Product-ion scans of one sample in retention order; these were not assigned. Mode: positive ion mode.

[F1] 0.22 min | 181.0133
120.9537;0.18 136.9753;0.12 138.9630;0.35 145.9801;0.14 146.9801;0.10 147.9699;0.07 148.9585;0.14 154.9853;0.19 155.9857;0.11 156.9751;0.83 157.9752;0.08 158.9715;0.08 163.9924;0.51 164.9896;0.32 172.9954;0.18 174.9854;1.00 175.9876;0.17 176.9823;0.15

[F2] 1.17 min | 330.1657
84.0456;0.20 86.0974;0.27 87.0453;0.07 95.0620;0.07 103.0397;0.47 105.0334;0.24 106.0494;0.12 141.0168;0.07 149.0597;1.00 150.0630;0.08 167.0790;0.07 187.1078;0.09 197.1283;0.33 198.1303;0.06 224.0249;0.06 229.0390;0.06 245.0312;0.07 275.1103;0.16

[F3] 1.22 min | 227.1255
86.0981;0.06 108.0222;0.08 116.0704;0.06 125.0698;0.14 151.0399;1.00 152.0406;0.14 161.1062;0.07 174.9842;0.10 184.9667;0.07 209.1290;0.05 227.1245;0.13

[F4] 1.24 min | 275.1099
85.0292;0.10 98.9788;0.02 120.0796;0.01 130.0629;0.02 144.1004;0.02 146.0587;0.01 185.1038;0.01 214.0896;0.01 216.9409;0.01 217.1044;0.22 231.1118;0.01 233.9708;0.01 234.9520;0.07 235.9524;0.01 236.0211;0.01 252.9624;0.03 273.1699;0.01 275.1102;1.00

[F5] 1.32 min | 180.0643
77.0393;0.17 95.0490;0.21 105.0342;1.00 106.0381;0.08

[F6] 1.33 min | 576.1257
105.0332;0.12 180.0647;0.08 192.0323;0.16 210.0426;0.27 218.0111;0.15 228.0533;0.24 236.0216;0.42 254.0321;1.00 255.0353;0.11 272.0426;0.31 327.1000;0.25 345.1105;0.23 353.0801;0.06 371.0897;0.12 397.0691;0.40 398.0716;0.09 415.0793;0.96 416.0825;0.21

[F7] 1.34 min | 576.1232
105.0327;0.14 174.0206;0.06 180.0635;0.07 192.0311;0.17 210.0415;0.28 218.0101;0.16 228.0520;0.25 236.0207;0.42 254.0309;1.00 255.0344;0.11 272.0411;0.30 327.0986;0.23 345.1086;0.24 371.0876;0.11 397.0672;0.37 398.0706;0.08 415.0772;0.87 416.0806;0.19

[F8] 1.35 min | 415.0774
105.0331;0.33 118.0637;0.27 136.0598;0.59 162.0394;0.39 174.0202;0.16 180.0623;0.17 192.0313;0.29 202.0444;0.31 208.0029;0.27 210.0421;0.58 228.0517;0.46 236.0198;0.33 237.0702;1.00 238.1002;0.22 239.0871;0.69 254.0303;0.55 272.0390;0.18 325.0600;0.26

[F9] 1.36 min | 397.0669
105.0323;0.07 174.0208;0.21 180.0309;0.04 192.0313;0.62 193.0349;0.04 210.0412;1.00 211.0446;0.09 218.0125;0.11 228.0520;0.84 229.0546;0.08 236.0201;0.25 254.0308;0.64 255.0342;0.06 272.0421;0.20 327.0992;0.06

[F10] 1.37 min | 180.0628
77.0387;0.18 95.0483;0.21 105.0333;1.00 106.0368;0.07

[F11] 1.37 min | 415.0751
105.0321;0.35 118.0638;0.20 136.0606;0.80 162.0389;0.42 192.0295;0.28 202.0448;0.28 208.0015;0.32 210.0401;0.57 226.0138;0.14 228.0493;0.37 236.0190;0.23 237.0688;1.00 238.1022;0.21 239.0848;0.68 254.0287;0.57 272.0405;0.20 281.0930;0.17 325.0566;0.27

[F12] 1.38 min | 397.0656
105.0325;0.09 167.1044;0.04 174.0206;0.22 180.0307;0.05 192.0302;0.57 193.0329;0.05 210.0406;1.00 211.0423;0.08 218.0118;0.13 228.0512;0.89 229.0552;0.08 236.0202;0.28 254.0298;0.69 255.0341;0.04 272.0393;0.17 327.0974;0.06 345.1081;0.04

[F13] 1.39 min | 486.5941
105.0327;1.00 106.0375;0.08 162.0185;0.08 180.0082;0.11 180.0626;0.32 180.0852;0.11 206.0251;0.04 254.0293;0.05 308.1191;0.04 309.1295;0.04 367.0031;0.07 453.0216;0.29 454.0287;0.08 471.0322;0.39 472.0344;0.08

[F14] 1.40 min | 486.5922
105.0322;1.00 106.0354;0.05 162.0187;0.07 180.0075;0.10 180.0619;0.31 180.0849;0.10 206.0234;0.04 254.0280;0.05 306.0934;0.04 308.1199;0.06 309.1314;0.05 311.0825;0.05 367.0094;0.07 453.0194;0.36 454.0220;0.05 471.0305;0.31 472.0315;0.08

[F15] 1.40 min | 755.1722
236.0190;0.06 254.0289;0.14 272.0389;0.05 327.0959;0.05 345.1061;0.05 371.0849;0.04 397.0641;0.40 398.0669;0.08 415.0740;1.00 416.0775;0.22

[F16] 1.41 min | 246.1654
85.0279;0.70 118.0629;0.44 142.0618;0.08 143.0689;0.14 144.0780;0.37 146.0571;1.00 147.0598;0.09 170.0550;0.14 187.0943;0.11 188.0668;0.36 246.1660;0.07

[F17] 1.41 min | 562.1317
118.0631;0.05 295.0970;0.36 296.0998;0.06 311.0692;0.04 311.1184;0.11 329.1289;0.28 330.1302;0.09 331.1289;0.05 339.0861;0.43 340.0887;0.08 381.0865;0.05 383.0756;1.00 384.0786;0.22 399.0967;0.05

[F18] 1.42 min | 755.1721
236.0186;0.06 254.0284;0.16 272.0386;0.05 327.0954;0.06 345.1050;0.06 371.0840;0.05 397.0635;0.40 398.0662;0.08 415.0734;1.00 416.0764;0.21

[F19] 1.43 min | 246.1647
85.0276;0.54 115.0513;0.05 117.0648;0.04 118.0629;0.46 142.0635;0.07 143.0692;0.12 144.0777;0.38 145.0811;0.06 146.0571;1.00 147.0613;0.10 170.0571;0.14 187.0928;0.08 188.0671;0.46 189.0700;0.05 246.1641;0.06

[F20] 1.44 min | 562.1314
202.0430;0.05 295.0962;0.35 296.0986;0.05 311.0691;0.05 311.1171;0.11 329.1282;0.28 330.1292;0.08 331.1269;0.07 339.0856;0.41 340.0889;0.08 381.0847;0.05 383.0748;1.00 384.0779;0.20 399.0955;0.07

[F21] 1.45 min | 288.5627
105.0316;1.00 106.0358;0.10 162.0196;0.08 174.0190;0.19 180.0289;0.09 180.0612;0.12 181.0143;0.05 183.0294;0.05 192.0298;0.63 193.0314;0.05 198.0384;0.08 210.0397;0.92 211.0430;0.09 228.0492;0.60 229.0546;0.07 236.0177;0.10 254.0282;0.25 272.0384;0.05

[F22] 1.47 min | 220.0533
77.0396;0.10 95.0480;0.21 105.0322;1.00 106.0431;0.07 162.0195;0.12 163.0051;0.10 165.0191;0.06 165.0596;0.13 174.0202;0.25 175.0234;0.06 180.0302;0.23 181.0123;0.19 183.0307;0.07 192.0285;0.70 198.0401;0.14 199.0246;0.11 210.0394;1.00 211.0412;0.11

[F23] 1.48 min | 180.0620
77.0384;0.18 95.0479;0.22 105.0328;1.00 106.0365;0.07

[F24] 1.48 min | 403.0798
105.0315;0.30 131.0461;0.08 147.0399;0.05 149.0579;0.34 150.0608;0.08 163.0727;0.09 191.0663;0.08 202.0420;0.06 209.0757;0.23 214.0309;0.05 223.0881;0.06 224.0253;1.00 224.0883;0.05 225.0307;0.06 225.1056;0.11 227.0821;0.07 227.1254;0.27 295.0964;0.06

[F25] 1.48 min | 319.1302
85.0259;0.03 105.0310;0.27 174.0204;0.07 180.0303;0.02 180.0611;0.04 192.0290;0.13 193.0334;0.02 210.0396;0.21 228.0487;0.15 229.0549;0.02 236.0189;0.06 254.0281;0.13 261.1255;0.25 262.1287;0.04 272.0395;0.04 274.0256;0.02 299.0982;0.02 319.1305;1.00

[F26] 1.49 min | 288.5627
95.0464;0.06 105.0318;1.00 106.0348;0.08 131.0467;0.12 162.0194;0.07 174.0187;0.17 180.0310;0.11 180.0619;0.07 181.0144;0.05 192.0290;0.46 193.0332;0.05 210.0400;0.72 211.0426;0.05 228.0500;0.59 229.0542;0.06 236.0186;0.12 254.0291;0.20 272.0415;0.05

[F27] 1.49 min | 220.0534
77.0371;0.10 95.0471;0.10 105.0320;0.86 106.0345;0.09 162.0199;0.19 163.0043;0.07 165.0188;0.08 165.0614;0.09 174.0197;0.25 180.0301;0.21 181.0154;0.10 183.0300;0.08 192.0289;0.62 193.0297;0.09 198.0383;0.10 199.0248;0.12 210.0394;1.00 211.0414;0.10

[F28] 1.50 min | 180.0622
77.0384;0.18 95.0480;0.22 105.0330;1.00 106.0363;0.08

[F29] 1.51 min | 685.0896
202.0441;0.09 254.0286;0.15 265.0340;0.08 283.0435;0.20 344.9900;0.21 362.9995;0.74 364.0030;0.09 412.0901;0.08 416.0381;0.14 425.0425;0.16 426.0788;1.00 427.0822;0.21 444.0891;0.63 445.0920;0.15 506.0338;0.71 507.0381;0.18 524.0439;0.41 525.0495;0.09

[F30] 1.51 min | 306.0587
85.0278;0.56 97.0655;0.10 123.0424;0.18 125.0575;0.72 131.0468;1.00 143.0676;0.52 144.0790;0.20 144.0984;0.15 145.0626;0.11 149.0574;0.42 163.0723;0.11 210.0400;0.22 227.0887;0.11 228.0515;0.15 229.0099;0.31 245.0970;0.15 254.0294;0.13 304.1713;0.29

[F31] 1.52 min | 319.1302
105.0315;0.19 106.0360;0.03 131.0460;0.02 149.0552;0.03 157.0737;0.02 174.0193;0.02 192.0302;0.09 210.0405;0.12 211.0450;0.02 218.0081;0.02 228.0504;0.11 236.0177;0.02 254.0293;0.06 261.1260;0.24 262.1300;0.02 272.0396;0.04 274.0256;0.02 319.1311;1.00

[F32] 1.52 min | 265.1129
84.0438;0.35 91.0533;0.35 129.0627;0.06 130.0476;1.00 131.0507;0.05 136.0735;0.13 147.0744;0.09

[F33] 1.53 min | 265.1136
84.0438;0.39 91.0533;0.39 129.0630;0.05 130.0476;1.00 131.0505;0.05 136.0735;0.14 147.0738;0.08

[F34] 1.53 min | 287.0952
105.0321;1.00 123.0498;0.10 131.0470;0.16 149.0569;0.08 151.0457;0.08 152.0294;0.08 162.0218;0.07 169.0560;0.08 174.0196;0.20 180.0302;0.08 192.0296;0.43 198.0404;0.08 210.0397;0.77 228.0498;0.54 236.0188;0.08 254.0291;0.18 270.0670;0.09 287.0947;0.40

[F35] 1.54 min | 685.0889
202.0437;0.17 254.0291;0.17 283.0442;0.22 287.0949;0.14 344.9884;0.20 362.9996;0.72 364.0039;0.11 416.0403;0.10 425.0440;0.08 426.0793;1.00 427.0822;0.23 444.0887;0.67 445.0938;0.19 504.0968;0.15 506.0343;0.63 507.0372;0.16 524.0447;0.42 525.0474;0.10

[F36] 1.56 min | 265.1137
84.0439;0.40 91.0533;0.41 129.0637;0.05 130.0478;1.00 131.0510;0.06 136.0734;0.13 147.0741;0.08

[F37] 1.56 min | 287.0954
105.0322;1.00 123.0505;0.21 151.0456;0.33 152.0291;0.17 162.0205;0.07 169.0558;0.18 174.0199;0.16 180.0309;0.08 180.0621;0.07 192.0295;0.48 210.0404;0.73 228.0500;0.53 229.0525;0.06 236.0180;0.11 242.0766;0.11 254.0282;0.18 270.0700;0.21 287.0956;0.94

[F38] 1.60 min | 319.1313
105.0322;0.06 174.0202;0.02 192.0309;0.03 210.0409;0.05 228.0515;0.04 236.0185;0.02 254.0281;0.04 261.1269;0.31 262.1292;0.04 274.0279;0.01 319.1313;1.00

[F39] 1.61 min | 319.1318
105.0321;0.06 174.0204;0.01 192.0288;0.03 210.0403;0.05 228.0503;0.04 236.0182;0.01 254.0298;0.03 261.1273;0.26 262.1310;0.03 272.0422;0.01 274.0284;0.02 319.1317;1.00

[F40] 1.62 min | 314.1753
85.0278;0.37 87.0431;0.23 89.0585;0.48 103.0382;1.00 105.0326;0.21 107.0477;0.13 131.0684;0.13 133.0831;0.27 135.0428;0.09 137.0572;0.08 147.0607;0.11 149.0572;0.63 150.0599;0.10 163.0936;0.08 175.0920;0.10 177.1101;0.14 208.0020;0.08 209.0759;0.10

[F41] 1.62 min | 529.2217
129.0637;0.13 130.0480;1.00 131.0509;0.06 136.0738;0.14 147.0744;0.19 247.1038;0.07 248.0881;0.12 265.1142;0.74 266.1174;0.12 287.0961;0.06

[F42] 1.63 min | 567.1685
130.0482;0.31 245.0885;0.23 259.0725;0.42 265.1144;0.42 277.0812;1.00 278.0831;0.17 281.0659;0.08 287.0954;0.14 295.0936;0.11 303.0666;0.49 304.0731;0.10 305.0724;0.08 312.0664;0.32 321.0719;0.09 344.1215;0.10 383.0750;0.08 479.1916;0.07 567.1666;0.11

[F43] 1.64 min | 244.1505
83.0499;0.05 84.0438;0.15 85.0281;1.00 91.0534;0.06 105.0323;0.08 130.0485;0.24 144.1000;0.08 185.0779;0.06

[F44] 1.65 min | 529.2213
129.0638;0.13 130.0480;1.00 131.0508;0.06 136.0735;0.12 147.0744;0.19 247.1039;0.07 248.0883;0.11 265.1142;0.74 266.1173;0.11 287.0960;0.06

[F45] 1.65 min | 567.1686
105.0324;0.09 130.0478;0.32 147.0744;0.07 245.0876;0.20 248.0872;0.08 259.0714;0.44 265.1145;0.37 277.0818;1.00 278.0832;0.13 287.0965;0.21 295.0937;0.13 303.0673;0.42 304.0760;0.09 305.0702;0.07 312.0676;0.28 344.1228;0.17 383.0757;0.11 567.1690;0.11

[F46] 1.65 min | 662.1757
259.0717;0.44 260.0708;0.06 277.0821;1.00 278.0839;0.13 295.0919;0.07 303.0621;0.05 312.0671;0.05 321.0713;0.08 339.0819;0.10 438.1275;0.18 439.1308;0.05 482.1172;0.53 483.1202;0.13 500.1271;0.05

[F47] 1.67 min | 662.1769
259.0717;0.44 260.0708;0.06 277.0819;1.00 278.0844;0.14 295.0914;0.08 303.0615;0.05 312.0667;0.06 321.0708;0.08 339.0818;0.10 438.1281;0.19 439.1308;0.05 482.1175;0.55 483.1209;0.13 500.1275;0.05

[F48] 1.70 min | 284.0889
91.0547;1.00 105.0323;0.32 123.0515;0.73 130.0485;0.29 134.0955;0.26 142.0161;0.39 151.0455;0.77 152.0298;0.63 169.0573;0.51 195.0695;0.48 198.0466;0.26 203.0304;0.30 210.0411;0.29 238.0733;0.36 242.0749;0.42 259.0722;0.32 270.0716;0.70 277.0815;0.72

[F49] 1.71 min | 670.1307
259.0721;0.44 260.0764;0.07 277.0829;1.00 278.0851;0.13 287.0961;0.19 295.0945;0.07 303.0622;0.13 309.0779;0.14 312.0674;0.12 321.0725;0.33 339.0831;0.45 340.0849;0.07 407.0908;0.07 482.1182;0.07 491.0732;0.32 492.0766;0.07 509.0866;0.30 510.0905;0.06

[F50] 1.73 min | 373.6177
91.0537;0.63 92.0573;0.09 105.0330;0.19 130.0489;0.32 142.0166;0.11 147.0754;0.16 149.0583;0.21 185.0206;0.10 203.0310;0.19 221.0424;0.25 225.0689;0.13 236.0568;0.13 259.0728;0.56 260.0604;0.11 277.0830;1.00 278.0823;0.12 284.0893;0.19 331.0877;0.14

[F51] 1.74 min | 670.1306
259.0729;0.44 260.0697;0.09 277.0833;1.00 278.0853;0.12 287.0970;0.20 295.0925;0.09 303.0628;0.14 309.0803;0.09 312.0680;0.11 321.0737;0.32 339.0831;0.40 340.0851;0.06 407.0912;0.09 482.1202;0.08 491.0764;0.32 492.0767;0.07 509.0856;0.29 510.0880;0.09

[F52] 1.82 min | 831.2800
259.0727;0.12 277.0834;0.36 278.0855;0.04 344.1255;0.21 435.1188;0.12 462.1677;0.04 479.1931;0.19 480.1956;0.05 523.1830;0.18 524.1861;0.06 567.1724;1.00 568.1752;0.29 569.1772;0.06

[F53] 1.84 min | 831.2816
259.0739;0.14 265.1157;0.05 277.0843;0.38 278.0865;0.06 344.1262;0.22 345.1245;0.05 435.1182;0.14 462.1657;0.05 479.1943;0.19 480.1965;0.04 523.1837;0.16 524.1859;0.05 567.1733;1.00 568.1757;0.31 569.1769;0.06

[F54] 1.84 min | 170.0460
91.0541;1.00 97.9911;0.06 105.0433;0.06 124.0068;0.18 140.0001;0.10 142.0163;0.19 147.0456;0.07 153.0888;0.10 158.0140;0.09 160.0243;0.25

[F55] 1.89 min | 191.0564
91.0541;1.00 92.0576;0.05 116.0002;0.04 121.9938;0.04 124.0062;0.22 132.0328;0.05 140.0016;0.09 142.0161;0.31 158.0098;0.10 160.0275;0.44 176.0241;0.06 178.0387;0.07 185.0222;0.07

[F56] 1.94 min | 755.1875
259.0735;0.40 277.0844;1.00 278.0870;0.13 287.0984;0.10 295.0947;0.07 303.0623;0.06 321.0742;0.19 339.0853;0.27 344.1273;0.27 345.1216;0.06 479.1948;0.20 480.1968;0.06 491.0775;0.23 509.0880;0.19 510.0947;0.07 523.1829;0.14 567.1744;0.73 568.1765;0.24

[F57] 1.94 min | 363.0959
91.0548;0.27 97.9908;0.15 116.0013;0.13 130.0493;0.13 134.0125;0.12 142.0158;0.11 153.0921;0.10 160.0271;0.18 178.0374;0.13 192.0327;0.14 203.0331;0.12 206.0470;0.19 218.0462;0.15 236.0593;0.31 259.0741;0.57 260.0621;0.13 277.0842;1.00 278.0708;0.13

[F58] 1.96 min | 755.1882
259.0739;0.41 277.0851;1.00 278.0869;0.13 287.0987;0.10 295.0973;0.05 321.0751;0.16 339.0866;0.25 344.1266;0.27 345.1230;0.06 462.1689;0.06 479.1950;0.21 480.1981;0.07 491.0784;0.18 492.0820;0.06 509.0871;0.20 523.1852;0.15 567.1747;0.77 568.1782;0.25

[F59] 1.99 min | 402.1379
123.0437;0.13 130.0513;0.04 131.0477;0.13 147.0430;0.08 149.0593;1.00 150.0635;0.10 163.0736;0.06 191.0692;0.18 209.0800;0.49 210.0825;0.07 277.0877;0.07

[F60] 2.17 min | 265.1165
84.0461;0.13 91.0557;0.09 120.0815;0.08 130.0645;0.62 131.0687;0.07 132.0444;0.53 133.0482;0.06 145.0312;0.07 157.0761;0.94 158.0602;1.00 159.0627;0.14 163.0030;0.08 175.0867;0.96 176.0894;0.13 181.0173;0.09 199.0271;0.05 203.0801;0.07 221.0922;0.13

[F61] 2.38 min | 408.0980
100.0771;0.04 163.0069;0.07 169.1347;0.07 181.0166;0.05 191.0384;0.06 199.0238;0.10 217.0376;0.06 231.0628;1.00 232.0653;0.13 262.9898;0.10 279.1018;0.05 280.9987;0.05 305.0099;0.06 323.0218;0.05

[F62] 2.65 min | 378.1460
261.1309;0.08 319.1367;1.00 320.1399;0.15 378.1459;0.36

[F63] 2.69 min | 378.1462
261.1302;0.08 319.1369;1.00 320.1410;0.15 378.1459;0.36

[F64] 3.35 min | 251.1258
105.0689;0.05 107.0841;0.05 109.1014;0.07 122.0591;0.07 131.0854;0.05 133.0640;0.04 133.1009;0.04 145.1008;0.05 147.0806;0.05 148.0746;0.11 149.0835;0.35 150.0859;0.06 170.0590;0.06 179.1284;0.05 206.1536;1.00 207.1561;0.12 234.1491;0.17 234.9520;0.04

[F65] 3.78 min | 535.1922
107.0492;0.41 133.0646;0.83 134.0682;0.07 145.0645;0.09 149.0590;0.08 159.0807;0.08 235.1114;0.04 245.0956;0.04 253.1215;0.12 263.1062;0.44 264.1105;0.09 281.1173;1.00 282.1206;0.19 299.1278;0.98 300.1311;0.17

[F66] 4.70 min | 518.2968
85.0295;0.23 157.0505;0.13 165.0919;0.11 167.0710;0.11 181.1591;0.12 281.1447;0.08 283.1913;0.38 284.1922;0.09 299.1536;0.14 317.1635;0.06 342.2128;0.06 342.2654;1.00 343.1894;0.12 343.2688;0.26 345.1658;0.06 345.2405;0.30 457.1782;0.06 518.2975;0.33

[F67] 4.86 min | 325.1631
85.0294;1.00 144.1012;0.18 269.1747;0.19 325.1614;0.04

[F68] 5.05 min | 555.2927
61.0417;0.12 107.0872;0.07 121.1017;0.17 135.1155;0.07 173.1337;0.08 199.0207;0.17 255.2108;0.48 256.2141;0.14 273.2217;0.72 274.2232;0.14 301.2153;0.39 302.2208;0.09 319.2274;1.00 320.2281;0.18 341.2076;0.14 517.2386;0.10 526.2448;0.06 535.2365;0.07

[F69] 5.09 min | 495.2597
139.1118;0.05 141.0177;0.05 147.1157;0.05 161.0603;0.42 193.1208;0.05 255.2097;0.15 273.2212;0.44 274.2268;0.13 295.1254;0.05 301.2153;0.21 302.2206;0.10 319.2265;1.00 320.2298;0.25 321.2332;0.06 337.2357;0.06 474.2621;0.06 492.2688;0.71 493.2730;0.38

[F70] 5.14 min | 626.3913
141.0186;0.12 201.1662;0.07 255.2107;0.07 269.1913;0.08 337.1073;0.07 379.3001;0.27 380.3049;0.07 383.3332;0.38 397.3098;0.48 398.3148;0.10 401.3434;0.14 415.3210;1.00 416.3248;0.26 433.3318;0.31 434.3307;0.08 455.3137;0.08 623.0327;0.44 624.0332;0.16

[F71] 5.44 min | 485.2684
103.0402;0.04 162.1122;1.00 163.1163;0.12 183.0027;0.08 307.1323;0.05 324.1655;0.04 426.1970;0.12 427.1945;0.05

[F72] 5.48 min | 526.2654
113.0251;0.05 141.0182;0.32 159.0277;0.08 163.0768;0.04 165.0912;0.04 191.1064;0.35 205.1206;0.32 217.1228;0.10 245.1521;0.24 285.1840;0.04 287.2010;1.00 288.2042;0.23 367.1382;0.08 463.2356;0.29 464.2385;0.07

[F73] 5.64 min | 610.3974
97.0631;0.10 133.1016;0.04 141.0190;0.18 159.0269;0.10 177.1233;0.04 341.2879;0.06 381.3151;0.21 382.3155;0.08 397.3075;0.11 399.3256;0.69 400.3266;0.15 401.3335;0.05 417.3380;1.00 418.3389;0.28 419.3423;0.06 439.3186;0.06 575.3691;0.04

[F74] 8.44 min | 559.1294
240.9187;0.06 288.9222;0.04 308.9037;0.05 322.8605;0.04 330.8913;0.06 357.0706;0.04 559.1319;1.00

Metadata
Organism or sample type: Homo sapiens
Mass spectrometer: impact
Preparation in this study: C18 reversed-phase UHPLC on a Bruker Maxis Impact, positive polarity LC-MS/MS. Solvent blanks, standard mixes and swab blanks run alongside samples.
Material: Urine
Method: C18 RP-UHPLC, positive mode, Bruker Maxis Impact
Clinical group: non-type 1 diabetes
Dataset: SEED - Disease-associated microbial species, for disease diagnosis and preventionof Type I diabetes
